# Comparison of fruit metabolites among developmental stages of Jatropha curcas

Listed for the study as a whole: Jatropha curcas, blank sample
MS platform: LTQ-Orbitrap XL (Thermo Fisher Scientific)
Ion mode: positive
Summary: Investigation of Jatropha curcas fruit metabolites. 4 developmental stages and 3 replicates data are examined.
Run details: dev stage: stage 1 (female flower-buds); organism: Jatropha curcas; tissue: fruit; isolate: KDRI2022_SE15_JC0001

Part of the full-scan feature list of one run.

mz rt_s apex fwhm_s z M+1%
102.091 12 1.8e6 27 - -
158.003 14 4.7e6 8 - -
158.003 18 4.8e6 10 - -
102.091 23 1.7e6 10 - -
158.003 29 4.9e6 33 - -
102.091 31 1.7e6 14 - -
130.008 31 9.2e5 37 - -
130.008 49 8.7e5 9 - -
102.091 52 2.0e6 9 - -
130.008 52 9.1e5 9 - -
102.091 64 1.7e6 8 - -
158.003 66 4.4e6 82 - -
130.008 70 8.9e5 55 - -
102.091 75 1.9e6 17 - -
102.091 102 2.2e6 28 - -
102.091 111 2.0e6 8 - -
102.091 119 2.3e6 17 - -
102.091 130 2.3e6 8 - -
102.091 140 2.7e6 13 - -
158.003 144 3.0e6 15 - -
158.003 151 3.0e6 17 - -
102.091 151 2.5e6 6 - -
102.091 153 2.6e6 6 - -
102.091 163 2.9e6 8 - -
121.122 165 1.1e6 43 - -
158.003 167 2.9e6 16 - -
102.091 169 2.6e6 10 - -
102.091 173 2.6e6 16 - -
121.122 177 1.1e6 10 - -
121.122 181 1.2e6 17 - -
102.091 183 2.8e6 8 - -
102.091 186 2.2e6 8 - -
102.091 192 2.7e6 10 - -
158.003 196 2.5e6 24 - -
102.091 208 2.7e6 18 - -
102.091 212 2.8e6 10 - -
121.122 214 1.4e6 12 - -
102.091 220 2.7e6 8 - -
121.122 220 1.4e6 34 - -
102.091 224 2.4e6 8 - -
102.091 239 2.8e6 23 - -
121.122 239 1.5e6 21 - -
121.122 243 1.5e6 6 - -
158.003 247 2.1e6 13 - -
102.091 249 2.6e6 8 - -
158.003 256 2.4e6 17 - -
102.091 258 2.8e6 13 - -
121.122 258 1.5e6 15 - -
102.091 264 2.7e6 8 - -
121.122 269 1.4e6 6 1 8
102.091 273 3.0e6 13 - -
121.122 273 1.7e6 17 1 7
110.009 277 9.5e5 6 - -
151.035 281 1.5e7 5 - -
112.006 281 1.5e6 5 - -
128.019 281 1.4e6 5 - -
152.036 282 3.6e6 6 - -
156.014 282 1.3e6 5 - -
153.033 284 4.0e6 10 - -
110.009 285 3.0e7 7 1 9
129.040 287 1.6e6 9 - -
170.066 288 1.0e7 11 - -
128.019 290 5.0e6 9 - -
112.006 290 4.8e6 10 - -
110.009 291 3.7e7 6 - -
187.082 291 8.9e5 31 1 14
169.046 294 1.9e6 27 1 5
156.014 296 3.2e6 15 - -
129.040 296 2.2e6 9 1 5
425.953 296 9.9e5 24 - -
110.009 299 4.5e7 7 1 11
110.009 300 4.3e7 7 1 12
170.066 300 1.7e7 15 1 6
111.010 301 5.9e6 7 1 5
200.973 301 1.4e6 24 1 23
151.035 303 7.5e7 9 1 0
223.989 303 1.8e7 25 1 24
170.066 303 1.6e7 7 1 13
265.016 303 1.3e7 25 1 24
128.019 303 6.4e6 16 1 11
284.047 303 5.3e6 25 1 25
156.014 303 4.2e6 7 1 3
242.000 303 3.7e6 25 1 26
129.040 303 2.9e6 10 1 12
423.955 303 1.6e6 24 - -
243.020 303 1.4e6 24 - -
309.975 303 1.2e6 24 1 32
268.948 303 9.3e5 25 - -
130.522 303 8.4e5 18 - -
110.009 304 5.2e7 9 1 12
152.036 304 9.8e6 24 1 7
152.038 304 4.1e6 24 1 17
182.963 304 8.6e5 24 - -
190.491 309 9.7e5 6 2 37
154.014 310 3.4e6 5 - -
102.092 310 1.8e6 7 - -
147.113 310 1.3e6 5 - -
121.123 310 1.2e6 8 - -
142.506 310 9.1e5 7 - -
155.012 310 9.0e5 7 2 19
